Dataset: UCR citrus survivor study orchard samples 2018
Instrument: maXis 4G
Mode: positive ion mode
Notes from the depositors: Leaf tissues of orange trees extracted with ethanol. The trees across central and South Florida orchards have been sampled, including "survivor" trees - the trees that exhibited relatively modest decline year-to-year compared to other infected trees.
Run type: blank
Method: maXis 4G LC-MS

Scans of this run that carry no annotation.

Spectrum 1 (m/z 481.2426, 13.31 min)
strong (>30%): 251.0701 479.2187 479.2924
medium (5-30%): 123.0438 161.0968 195.0981 197.0773 225.0653 239.0876 251.1277 252.0745 269.0753 289.9651 311.1507 351.1853 364.8403 367.1669 391.2325 421.2129 423.2494 441.3285 478.2176

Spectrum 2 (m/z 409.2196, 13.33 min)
strong (>30%): 407.2054 407.2583 409.2248
medium (5-30%): 99.0483 123.1219 137.0600 154.0922 181.0851 195.0620 211.2109 223.0929 225.0716 236.1114 238.1158 251.0984 277.9684 278.1270 295.1472 326.2021 347.1761 349.1851 369.1305

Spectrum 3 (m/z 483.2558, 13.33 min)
strong (>30%): 123.0391 237.1080 481.2409 483.2563
medium (5-30%): 95.0848 123.0823 137.0566 181.0514 195.0980 237.1497 238.1101 239.1176 248.8693 251.1505 252.0700 271.0871 293.1691 295.1572 309.1388 313.2016 413.1707 421.2449

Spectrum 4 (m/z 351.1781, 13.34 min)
strong (>30%): 349.1523 349.1929 351.1808
medium (5-30%): 90.9762 99.0787 123.0426 124.0435 125.0206 125.0969 138.0634 193.0869 197.0771 216.9187 275.1082 277.0878 277.1416 281.9798 291.1591 291.1985 293.1413 295.1597 296.1726

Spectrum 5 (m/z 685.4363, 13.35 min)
strong (>30%): 685.4319
medium (5-30%): 123.0404 123.1161 183.0625 193.0826 204.1132 207.1133 219.7777 242.9414 267.0843 275.1645 296.1409 307.1469 339.1436 381.1913 383.2018 453.7732 493.9843 665.3091 683.4661 683.5818 683.6297

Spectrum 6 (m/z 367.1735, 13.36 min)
strong (>30%): 365.1579 367.1767
medium (5-30%): 80.9465 123.0408 131.0863 135.0776 137.0572 176.0693 193.0846 195.0999 221.0733 235.1383 236.1752 237.1051 249.1063 258.9103 277.1806 291.2257 309.1980 321.1679 337.1644 365.1877

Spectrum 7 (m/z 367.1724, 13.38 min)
strong (>30%): 121.0629 123.0400 137.0571 237.1080 365.1955 367.1767
medium (5-30%): 95.0450 109.0976 138.0649 177.0887 180.0811 181.0832 193.0203 198.0542 199.9517 207.0603 223.0944 228.0240 277.1870 286.0693 291.1268 303.9050

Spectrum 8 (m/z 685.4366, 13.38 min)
strong (>30%): 685.4380
medium (5-30%): 123.0402 143.0410 165.0512 177.0952 179.0730 197.0747 209.0768 264.0964 329.1588 333.8834 345.2360 367.1720 409.2215 419.1934 629.3124 647.3874 682.3293 682.4391 683.2751 683.3533 683.4240

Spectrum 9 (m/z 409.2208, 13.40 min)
strong (>30%): 195.0961 205.0856 407.2071 407.2343 409.2189
medium (5-30%): 123.0419 125.1373 162.9098 191.0664 209.0836 235.1279 237.1135 253.1056 264.1291 267.1269 280.1595 291.1620 323.0889 347.1822 351.1757 377.3774 407.1765

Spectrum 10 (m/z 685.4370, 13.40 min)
strong (>30%): 685.4357
medium (5-30%): 116.0694 123.0412 148.9973 189.0530 193.0835 196.0815 197.0788 209.0787 215.0219 233.1223 255.1300 295.1591 297.1376 361.2350 401.2385 561.4921 616.2985 641.5835 683.3169 683.3850 683.5632

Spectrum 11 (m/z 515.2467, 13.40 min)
strong (>30%): 195.1008 223.0976 513.2327 513.3080 515.2504
medium (5-30%): 93.0690 95.0859 123.0414 128.0787 141.0693 151.0738 182.0852 197.0806 207.1051 213.0609 233.1157 255.1174 276.1312 276.9236 351.1825 490.8173 512.5070

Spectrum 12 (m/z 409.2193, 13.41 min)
strong (>30%): 407.1988 407.2364 409.2191
medium (5-30%): 97.0296 121.0645 123.0421 136.0851 176.9872 180.0652 193.0846 195.1063 207.0961 209.0789 223.0931 237.1021 263.0442 279.1633 289.1768 295.1551 307.1493 349.1780 349.2418

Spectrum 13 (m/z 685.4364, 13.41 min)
strong (>30%): 685.4415
medium (5-30%): 93.0708 97.0651 181.0820 193.0858 197.0795 293.1291 294.1500 323.1288 325.1607 337.0085 367.1711 383.2027 395.2117 437.1976 460.2199 483.2572 497.2600 547.2388 621.9762 683.3503 683.4629

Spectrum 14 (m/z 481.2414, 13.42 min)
strong (>30%): 251.0690 269.0779 479.2408 481.2398
medium (5-30%): 123.0415 138.0577 139.1115 139.1502 160.0256 165.0504 171.0005 184.8896 197.0632 205.1227 207.2086 237.0667 252.0694 277.1152 277.1754 311.1540 322.1687 478.3648

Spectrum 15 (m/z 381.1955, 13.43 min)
strong (>30%): 313.1470 381.1939
medium (5-30%): 107.0522 123.0415 197.0760 209.0718 213.0544 215.0790 225.1081 228.9569 257.0828 265.1094 271.0978 295.1576 297.1526 301.1552 314.1516 338.3432 379.1418 379.1714 379.2058 379.2396

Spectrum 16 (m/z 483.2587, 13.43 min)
strong (>30%): 123.0421 181.0836 195.0675 481.2358 483.2540
medium (5-30%): 81.0264 109.0999 125.0933 190.9631 197.0815 205.1142 223.0944 235.1019 253.1411 275.8052 280.1516 302.0378 333.1783 351.1819 353.1886 365.1930 463.2345

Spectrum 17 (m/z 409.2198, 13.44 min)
strong (>30%): 123.0390 349.1657 407.2057 409.2229
medium (5-30%): 81.0324 90.9799 160.0809 177.0871 179.0682 179.1034 193.0816 237.1162 237.1414 251.0910 251.1283 294.1721 323.2062 335.1801 352.1445 354.0528 407.1362 407.3668

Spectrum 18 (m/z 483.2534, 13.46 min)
strong (>30%): 481.2415 483.2524
medium (5-30%): 97.0263 123.0396 137.0570 150.9366 181.0762 227.0266 236.0935 237.1062 277.1393 281.3015 292.2403 293.1382 295.1478 306.1935 345.2108 383.0983 421.1969 423.4002 443.4512 481.1807

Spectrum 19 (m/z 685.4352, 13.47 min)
strong (>30%): 685.4342
medium (5-30%): 172.0700 209.0749 237.1109 239.0926 251.0851 279.1456 287.1533 296.1905 313.3091 359.3022 383.2274 402.2669 403.1867 436.4418 439.2244 447.4220 510.4690 560.4852 682.6064 683.3298 683.6050

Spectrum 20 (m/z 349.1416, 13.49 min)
strong (>30%): 349.1430
medium (5-30%): 80.9484 84.9917 139.0322 153.0460 179.9784 182.8771 193.0838 193.1145 233.0800 237.1123 246.0871 281.1429 287.1195 291.0148 291.1166 293.1331 294.1375 305.0993 332.9766 347.1809 347.2156

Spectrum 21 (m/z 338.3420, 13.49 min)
strong (>30%): 338.3449
medium (5-30%): 80.9506 97.0692 114.0905 123.0408 125.0102 128.1052 136.0502 137.0546 167.1417 170.1612 207.1658 209.0781 212.1976 239.0880 256.0988 265.1771 269.1274 280.1328 303.3139 319.1509 321.3147

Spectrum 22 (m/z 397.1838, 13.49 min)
strong (>30%): 209.0832 395.1683 395.2013 397.1792
medium (5-30%): 121.0637 122.0376 151.0742 179.0802 181.0844 195.0954 202.8768 205.1294 223.0956 237.0145 241.0717 251.1115 263.1231 269.1441 279.1532 307.1866 335.1115 335.1773

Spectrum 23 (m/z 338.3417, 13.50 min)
strong (>30%): 81.0695 95.0846 97.1036 107.0863 109.1038 111.1133 123.0405 149.1312 162.9947 175.1099 181.1082 181.1593 193.0889 211.2424 221.1526 223.0987 226.1784 237.2679 321.3221 322.3095 322.3496 336.1822

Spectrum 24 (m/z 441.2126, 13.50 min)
strong (>30%): 123.0420 197.0806 237.1081 439.1974 439.2245 441.2104
medium (5-30%): 99.0774 115.9683 137.0561 138.0717 161.9092 179.0697 181.0803 184.8955 195.1043 247.0450 251.1189 255.1251 267.1165 293.1367 299.0315 309.1390

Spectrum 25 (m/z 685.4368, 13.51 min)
strong (>30%): 685.4397
medium (5-30%): 159.0401 177.0950 179.0704 197.0696 209.9847 220.0980 237.1106 295.1469 295.2009 311.1459 371.1987 381.1881 393.2275 436.1821 449.2633 461.2516 490.8031 561.4893 567.4618 683.3203 683.3874

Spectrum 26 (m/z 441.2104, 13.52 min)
strong (>30%): 123.0413 311.1446 439.2299 441.2091
medium (5-30%): 107.9675 121.0623 137.0561 139.0335 195.0989 197.0829 209.0801 209.1062 211.0915 237.1101 241.1036 251.0871 253.1094 309.1405 310.1675 330.1287 389.6975 439.1937

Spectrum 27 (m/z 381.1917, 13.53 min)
strong (>30%): 123.0427 313.1468
medium (5-30%): 80.9467 179.0681 187.0357 193.0828 209.0797 216.0459 220.1526 223.0967 229.0894 241.1506 255.1115 257.0801 271.0995 298.0898 307.1535 314.1442 319.1489 379.1742 379.2087 379.2477

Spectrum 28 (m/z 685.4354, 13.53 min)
strong (>30%): 685.4324
medium (5-30%): 126.9677 174.0193 176.0153 177.0899 183.0663 197.0769 227.0924 235.0510 247.9935 251.1242 277.1334 309.1813 323.1462 337.1756 368.1414 371.1996 410.2244 518.9719 587.4850 683.3173 683.3925

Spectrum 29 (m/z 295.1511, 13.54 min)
strong (>30%): 295.1547
medium (5-30%): 123.0395 129.0706 179.0665 181.0816 188.9621 193.1797 195.0977 207.0959 207.1773 209.1072 213.0547 218.9452 219.1869 221.1126 222.1149 235.1301 237.1087 252.0722 256.2749 293.1358
weak (<5%): 90.9760

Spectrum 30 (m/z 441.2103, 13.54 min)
strong (>30%): 123.0463 255.1183 439.2322 441.2090
medium (5-30%): 127.0319 164.9694 180.0716 193.1202 195.0975 196.0751 209.0790 223.1077 237.1118 239.1277 251.1256 253.1407 279.1528 283.1086 295.1505 325.1234 351.1832 416.9850

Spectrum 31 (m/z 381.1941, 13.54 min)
strong (>30%): 123.0415 313.1474
medium (5-30%): 90.1113 111.0798 121.0668 137.0569 138.0645 181.0826 198.0624 203.0944 237.1104 251.0941 257.0786 259.1004 264.2523 265.1103 271.1017 323.1555 339.0587 378.9784 379.1749 379.2058

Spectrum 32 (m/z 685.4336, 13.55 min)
strong (>30%): 683.3076 685.4416
medium (5-30%): 123.0401 140.9665 181.0546 233.1114 237.0726 253.1044 255.1224 274.1339 296.1139 298.9389 309.1693 327.1448 337.1568 381.1911 501.3142 615.3162 682.9586 683.3611 683.4865 683.6266

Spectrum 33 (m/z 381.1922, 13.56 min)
strong (>30%): 237.1101 313.1436 314.1455 379.1758 379.2851 381.1914
medium (5-30%): 82.0415 117.9629 133.0648 137.0571 179.1043 203.0280 205.0856 209.0792 221.0899 257.0803 260.2586 297.1075 325.1604 337.1613 379.1321 379.2140

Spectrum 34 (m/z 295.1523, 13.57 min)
strong (>30%): 293.1721 295.1562
medium (5-30%): 80.9486 107.9653 122.0385 123.0416 158.9627 163.0742 164.9794 185.0570 195.0926 195.1130 223.1361 235.1300 236.1339 237.1125 253.0949 256.2685 271.0861 293.0987 293.1239 293.2146

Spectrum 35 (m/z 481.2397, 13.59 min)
strong (>30%): 251.0698 251.1216 269.0706 479.2180 479.2939
medium (5-30%): 83.0114 123.0449 137.0536 141.0900 163.0722 181.0887 193.1110 199.0982 219.1291 221.1135 233.1184 252.0778 253.1244 309.1345 309.3288 337.1871 478.2673

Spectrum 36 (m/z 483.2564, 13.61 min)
strong (>30%): 291.1633 481.2456 483.2559
medium (5-30%): 90.9770 123.0429 141.1299 181.0791 209.0734 209.1124 226.2118 231.0936 233.1185 235.1324 252.0712 253.1455 263.1267 279.0743 309.1361 345.2404 452.3276 480.2298 481.1848

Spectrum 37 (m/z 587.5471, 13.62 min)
strong (>30%): 587.5523
medium (5-30%): 123.0415 125.0189 179.0086 181.0886 183.0633 193.0827 195.0972 209.0791 210.9515 211.0787 265.0941 299.9505 327.1546 339.1729 396.8519 417.1704 441.1960 550.9017 585.2809 585.3876 585.4426

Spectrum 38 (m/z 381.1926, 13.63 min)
strong (>30%): 123.0415 313.1414 314.1477 379.1723 379.2569
medium (5-30%): 121.0606 149.0548 165.0873 169.0462 193.0865 194.0513 209.0815 232.1067 256.1393 257.0823 259.1076 307.2207 311.1502 319.1587 321.1682 353.1851 379.2077

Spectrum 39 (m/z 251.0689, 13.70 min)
strong (>30%): 251.0693
medium (5-30%): 84.0824 95.0845 116.9641 119.8553 123.0429 137.0938 193.0841 194.0959 209.0152 249.1130 249.1412

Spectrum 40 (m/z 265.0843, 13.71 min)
strong (>30%): 160.0388 205.1311 207.1414 220.0979 247.1344 265.0808
medium (5-30%): 107.9680 115.9691 123.0790 134.0665 181.0850 207.1057 208.0748 247.2244

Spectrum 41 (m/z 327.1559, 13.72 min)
strong (>30%): 327.1602
medium (5-30%): 123.0426 197.0794 213.0527 239.0704 253.0880 259.0947 271.0988 285.1122 297.1166 325.1653
weak (<5%): 90.9758 137.0551 183.0822 215.0706 227.0745 230.1077 241.0482 255.0876 261.8934 286.1233 298.1137

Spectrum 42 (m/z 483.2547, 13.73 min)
strong (>30%): 237.1108 251.0656 253.1128 305.1399 351.1828 481.2538
medium (5-30%): 123.0439 139.1205 153.1266 179.0658 181.0854 225.0545 235.1308 244.1808 246.1169 267.1242 269.0731 277.1808 277.9158 365.0575 382.9500 413.1786

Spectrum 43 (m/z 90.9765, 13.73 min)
strong (>30%): 88.0043

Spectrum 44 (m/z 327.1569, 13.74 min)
strong (>30%): 327.1600
medium (5-30%): 90.9742 123.0411 198.0847 203.0352 229.0506 239.0683 261.8900 271.0990 279.9053 285.1150 297.1110 325.1626
weak (<5%): 137.0549 158.9687 193.0819 211.1320 213.0540 237.1085 267.1071 281.0825 325.1281

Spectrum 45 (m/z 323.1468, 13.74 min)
strong (>30%): 281.0768 323.1452
medium (5-30%): 123.0428 164.0819 179.0689 184.9928 205.0835 206.0806 213.0522 223.0957 225.0520 232.0385 233.1573 241.0454 243.0641 255.0571 263.1675 265.1044 279.9034 282.0792 321.1263 321.1861

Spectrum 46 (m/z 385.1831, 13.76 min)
strong (>30%): 123.0428 383.1898 385.1870
medium (5-30%): 90.9758 124.0485 137.0570 163.0720 165.0531 180.0827 189.0505 197.0771 235.1282 236.9907 237.1050 252.9755 253.1105 255.1181 311.1467 325.1721 326.1203 345.2384 383.1456

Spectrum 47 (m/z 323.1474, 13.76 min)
strong (>30%): 281.0810 323.1490
medium (5-30%): 123.0801 127.0321 131.1763 155.0860 193.0876 207.1287 209.0570 209.0786 210.0767 237.1115 253.0924 255.0818 256.0294 265.1108 297.1207 321.1315 321.1576 321.1774 321.2084 321.2323

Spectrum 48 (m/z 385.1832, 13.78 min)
strong (>30%): 80.9480 121.0606 122.0334 123.0426 137.0558 164.0812 183.0676 237.1118 255.1298 317.1124 383.1628 383.2052
medium (5-30%): 123.0052 133.0641 179.1011 180.9999 197.0826 251.0887 271.1201 309.1369 326.1655 382.4656

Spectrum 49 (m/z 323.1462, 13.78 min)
strong (>30%): 281.0782 323.1479
medium (5-30%): 163.0798 181.0808 183.0642 184.0508 192.1035 193.0843 195.0253 235.1257 237.1226 247.1028 252.9212 255.0711 261.8936 263.1318 280.1950 285.1098 297.1126 299.0869 321.1684 321.2019

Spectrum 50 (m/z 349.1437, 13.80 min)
strong (>30%): 349.1440
medium (5-30%): 85.0656 131.0010 133.9773 151.0749 161.0766 179.0672 218.0073 219.1019 223.0923 233.1165 236.0990 243.0564 249.1479 261.1813 263.1603 273.1263 281.1345 289.0978 290.1432 291.2242 293.1385

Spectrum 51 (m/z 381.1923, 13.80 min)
strong (>30%): 80.9474 123.0422 313.1395 379.1749
medium (5-30%): 90.9759 137.0569 143.0355 181.0856 190.9007 218.0538 251.0878 255.1254 259.1234 271.0401 279.1579 281.1463 319.1532 321.1192 321.1673 321.1987 323.1547 379.2378

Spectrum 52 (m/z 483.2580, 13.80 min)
strong (>30%): 123.0458 481.2514 483.2572
medium (5-30%): 97.0300 104.0733 124.0152 160.9830 175.1148 177.0881 179.0690 220.1239 251.1281 255.0938 265.1032 278.1809 293.2036 297.1227 323.1437 330.2055 351.1844 353.1508 480.2822

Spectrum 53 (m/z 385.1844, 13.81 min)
strong (>30%): 123.0430 137.0566 255.1202 385.1824
medium (5-30%): 79.0164 80.9486 95.0440 107.0110 121.0573 138.0646 150.0669 177.0903 195.1000 197.0768 215.0735 216.9233 267.0579 267.1245 309.1393 325.1657 383.1688 383.2150

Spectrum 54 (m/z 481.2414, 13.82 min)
strong (>30%): 139.0731 251.0661 252.0707 479.2322 479.2694 479.3347 481.2429
medium (5-30%): 102.9324 111.0818 124.0359 129.9738 163.0714 197.0749 205.0932 223.0911 293.1353 307.1810 309.1297 310.1728 372.1508 409.2324 427.9823

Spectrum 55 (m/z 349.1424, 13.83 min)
strong (>30%): 349.1430
medium (5-30%): 161.0276 181.0433 193.0248 293.1437 347.1785 347.2634
weak (<5%): 85.0263 123.0396 190.8701 201.1108 213.0154 214.8505 227.0982 228.0801 229.0895 235.1023 237.1040 291.1537 293.1747 306.0436 323.9543

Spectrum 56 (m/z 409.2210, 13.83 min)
strong (>30%): 179.1026 237.1092 295.1145 351.1830 407.2170
medium (5-30%): 121.0300 165.0560 168.0721 177.0862 193.0807 195.0997 223.0904 243.0681 249.0742 251.1293 261.1068 267.1257 271.1449 291.1612 305.2333 349.2122 407.1327

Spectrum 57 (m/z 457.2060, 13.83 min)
strong (>30%): 137.0581 181.0820 295.1476 455.2281 457.2083
medium (5-30%): 90.9713 107.9829 123.0433 175.0368 183.0631 193.0894 197.0798 212.0957 226.9507 229.0888 267.1120 289.1002 315.1450 321.2514 363.9987 381.1798 422.9825

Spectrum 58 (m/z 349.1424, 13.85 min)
strong (>30%): 349.1445
medium (5-30%): 80.9489 113.0568 123.0387 125.0170 163.0762 175.0448 179.0656 181.0804 207.1710 212.9789 214.0206 214.0497 217.1922 221.0796 237.1127 249.1084 250.1795 277.1930 291.1594 347.1985 347.2217

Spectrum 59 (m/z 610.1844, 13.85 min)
strong (>30%): 149.0433 239.0951 285.0085 299.0620 355.0694 356.0706 610.1819
medium (5-30%): 121.0639 122.0337 123.0418 167.0564 221.0810 265.0184 267.0000 281.0511 286.0075 300.0606 349.1378 357.0680 400.9845 418.9905 607.3131

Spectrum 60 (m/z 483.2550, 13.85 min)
strong (>30%): 123.0400 481.2082 481.2561
medium (5-30%): 135.0454 165.0538 165.0890 205.0835 209.0753 211.0966 221.1142 235.1254 237.1109 239.1174 243.1024 252.0725 253.9616 255.1256 282.1162 336.1934 363.2484 480.2620 480.3704

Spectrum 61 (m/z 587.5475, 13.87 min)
strong (>30%): 587.5460
medium (5-30%): 123.0439 125.0584 183.0609 197.1117 217.0450 239.0927 255.1233 265.0899 267.0607 267.1227 278.1054 284.8868 286.3030 345.1620 348.9707 371.1508 407.1971 426.2050 435.1138 585.2659 585.5026

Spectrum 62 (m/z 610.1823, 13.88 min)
strong (>30%): 355.0701 610.1859
medium (5-30%): 148.0688 149.0426 167.0541 221.0837 239.0921 240.0935 266.9991 281.0496 283.0316 285.0085 286.0067 299.0609 344.9843 356.0710 357.0661 371.1057 374.0825 400.9828 578.1296 608.3290

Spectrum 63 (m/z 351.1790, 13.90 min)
strong (>30%): 349.1499 351.1778
medium (5-30%): 97.0210 123.0435 157.0686 161.0965 179.0650 193.0688 195.0662 221.1109 232.0520 263.1313 277.1454 281.1216 289.1403 291.2283 292.2234 293.1350 305.1321 333.2251 348.0843 349.2696
